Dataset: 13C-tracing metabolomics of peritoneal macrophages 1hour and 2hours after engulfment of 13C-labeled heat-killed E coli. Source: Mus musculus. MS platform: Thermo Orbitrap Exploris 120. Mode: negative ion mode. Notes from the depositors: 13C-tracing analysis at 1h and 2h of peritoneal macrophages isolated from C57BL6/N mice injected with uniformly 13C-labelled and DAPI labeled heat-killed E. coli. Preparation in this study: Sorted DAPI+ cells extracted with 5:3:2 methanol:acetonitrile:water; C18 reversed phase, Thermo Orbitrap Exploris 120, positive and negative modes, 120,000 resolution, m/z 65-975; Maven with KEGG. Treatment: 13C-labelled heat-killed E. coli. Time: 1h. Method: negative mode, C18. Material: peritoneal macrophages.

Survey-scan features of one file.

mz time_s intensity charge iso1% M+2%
68.014 73 1.3e5 - - -
120.032 73 2.9e5 - - -
98.025 73 1.1e5 - - -
112.999 73 6.0e4 - - -
80.917 73 3.7e5 - - -
162.893 74 1.9e5 - - -
162.894 74 1.7e5 - - -
78.919 74 3.7e5 - - -
116.972 74 1.2e5 - - -
103.040 75 2.6e5 - - -
101.024 75 1.3e5 - - -
156.895 75 1.1e5 - - -
112.986 76 3.2e5 - - -
83.025 76 2.7e5 - - -
132.923 76 8.3e4 - - -
98.025 76 8.8e4 - - -
126.965 77 4.4e5 - - -
234.976 77 6.3e5 - - -
162.893 77 1.9e5 - - -
112.986 78 3.3e5 - - -
94.981 78 8.5e4 - - -
83.025 78 2.8e5 - - -
103.040 78 2.5e5 - - -
68.014 78 1.4e5 - - -
98.025 78 9.6e4 - - -
126.965 78 4.4e5 - - -
80.917 78 3.9e5 - - -
112.986 79 3.1e5 - - -
93.021 79 1.1e5 - - -
132.923 79 8.0e4 - - -
158.893 79 7.5e4 - - -
160.893 79 1.3e5 - - -
68.014 79 1.3e5 - - -
114.934 80 9.5e4 - - -
118.927 80 6.4e4 - - -
112.986 81 3.2e5 - - -
98.025 81 8.1e4 - - -
96.970 81 2.4e5 - - -
101.024 81 1.4e5 1 6 -
126.965 82 4.2e5 - - -
112.986 82 3.2e5 - - -
94.981 82 8.0e4 - - -
147.959 82 6.9e4 - - -
136.892 83 1.9e5 - - -
93.021 83 1.1e5 - - -
121.030 83 6.3e4 - - -
162.893 83 1.9e5 - - -
136.892 84 1.7e5 - - -
101.024 84 1.4e5 - - -
98.025 84 8.7e4 - - -
80.917 85 3.8e5 - - -
126.965 85 4.3e5 - - -
78.919 85 3.7e5 - - -
164.896 85 7.7e4 - - -
83.025 85 2.6e5 - - -
158.893 86 7.4e4 - - -
238.870 87 6.0e4 - - -
112.986 87 3.3e5 - - -
103.040 87 2.5e5 - - -
187.010 87 9.1e4 - - -
96.960 87 6.6e4 - - -
115.040 88 1.0e5 - - -
164.896 88 7.9e4 - - -
162.894 88 1.8e5 - - -
159.894 89 1.3e5 - - -
156.895 89 1.1e5 - - -
141.017 89 6.4e5 - - -
126.965 89 4.3e5 - - -
101.024 89 1.4e5 - - -
160.893 89 1.3e5 - - -
98.025 89 9.1e4 - - -
158.893 89 7.1e4 - - -
112.986 90 3.3e5 - - -
103.040 90 2.5e5 - - -
121.030 90 6.3e4 - - -
68.014 90 1.2e5 - - -
83.025 90 2.6e5 - - -
80.917 90 3.7e5 - - -
78.919 90 3.7e5 - - -
234.976 91 6.1e5 - - -
75.009 91 1.0e5 - - -
141.017 91 6.2e5 - - -
103.040 91 2.5e5 - - -
78.919 92 3.6e5 - - -
80.917 92 3.8e5 - - -
201.026 92 1.0e5 - - -
115.040 92 1.0e5 - - -
164.896 92 7.5e4 - - -
112.986 93 3.5e5 - - -
103.040 93 2.3e5 - - -
201.026 94 1.1e5 - - -
84.991 94 7.2e4 - - -
93.021 94 1.2e5 - - -
112.986 94 3.4e5 - - -
96.960 95 6.2e4 - - -
187.010 95 9.9e4 - - -
68.014 96 1.1e5 - - -
112.986 96 3.8e5 - - -
83.025 96 2.1e5 - - -
101.024 96 1.4e5 - - -
83.025 98 2.2e5 - - -
101.024 98 1.3e5 - - -
93.021 98 1.2e5 - - -
187.010 98 1.1e5 - - -
156.895 98 9.0e4 - - -
129.056 99 8.0e4 - - -
126.965 99 4.3e5 - - -
80.917 99 3.8e5 - - -
160.893 99 1.1e5 - - -
83.025 100 2.1e5 - - -
187.098 100 1.5e5 1 11 -
112.986 100 4.1e5 - - -
126.965 100 4.1e5 - - -
83.025 101 2.4e5 - - -
174.955 101 1.5e5 - - -
134.047 101 2.6e5 1 7 -
143.916 101 2.0e5 - - -
202.987 101 1.7e5 1 7 -
253.061 101 8.8e4 - - -
221.958 101 2.2e5 - - -
199.007 101 1.2e5 - - -
182.046 101 5.9e4 - - -
247.119 102 7.4e4 - - -
163.953 102 7.4e4 - - -
217.108 102 6.3e4 - - -
164.072 102 5.9e4 - - -
217.003 102 2.1e5 1 9 -
229.108 102 7.0e4 - - -
126.965 103 4.3e5 - - -
116.907 103 2.1e5 - - -
118.904 103 2.0e5 - - -
268.059 103 1.4e5 - - -
201.113 103 1.4e5 1 15 -
160.897 103 7.6e4 - - -
120.901 103 6.7e4 - - -
207.942 103 6.5e4 - - -
273.098 103 3.1e5 1 14 -
375.166 103 1.1e5 1 19 -
199.098 103 8.8e4 - - -
275.114 103 3.1e5 1 14 -
187.010 103 1.1e5 - - -
375.039 103 9.6e4 - - -
259.119 103 4.4e5 1 12 -
85.030 103 2.1e5 - - -
257.103 103 1.5e5 - - -
243.171 103 9.3e4 - - -
261.134 104 5.5e5 1 11 20
220.960 104 1.6e5 - - -
213.012 104 1.1e5 2 37 -
215.092 104 7.9e4 - - -
176.950 104 6.3e4 - - -
185.028 104 2.3e5 - - -
360.239 104 1.0e5 - - -
273.134 104 1.0e5 1 13 -
389.182 104 8.2e4 - - -
177.968 105 3.1e5 - - -
182.010 105 2.7e5 1 7 -
201.026 105 1.4e5 - - -
178.067 105 1.4e5 - - -
231.124 105 7.3e4 - - -
256.155 105 6.6e4 - - -
212.979 105 5.3e5 - - -
243.124 105 2.3e5 - - -
545.767 105 1.1e5 - - -
183.005 105 1.0e5 - - -
213.015 105 9.2e4 - - -
209.095 105 7.9e4 - - -
145.043 105 4.6e5 1 9 -
361.150 105 4.0e5 1 17 -
159.103 105 1.7e5 - - -
157.087 105 1.4e5 - - -
333.092 105 1.4e5 - - -
185.075 105 1.1e5 - - -
231.160 105 1.0e5 - - -
241.996 105 9.0e4 - - -
192.049 105 8.2e4 - - -
255.124 105 6.8e4 - - -
296.045 105 6.5e4 - - -
461.076 105 6.1e4 - - -
173.118 105 3.4e5 - - -
287.150 105 1.9e5 - - -
232.975 105 1.4e5 - - -
403.197 105 1.2e5 1 18 -
700.342 105 6.9e4 3 112 -
172.994 105 6.5e4 - - -
214.145 106 5.1e5 1 13 -
183.103 106 2.5e5 1 10 -
297.171 106 1.8e5 - - -
106.041 106 1.5e5 - - -
295.122 106 1.2e5 - - -
461.167 106 1.0e5 - - -
115.921 106 9.9e4 - - -
188.972 106 9.5e4 - - -
192.083 106 8.4e4 - - -
176.970 106 7.6e4 - - -
222.956 106 7.5e4 - - -
109.041 106 7.3e4 - - -
213.880 106 6.7e4 - - -
249.032 106 6.5e4 - - -
275.150 106 6.2e4 - - -
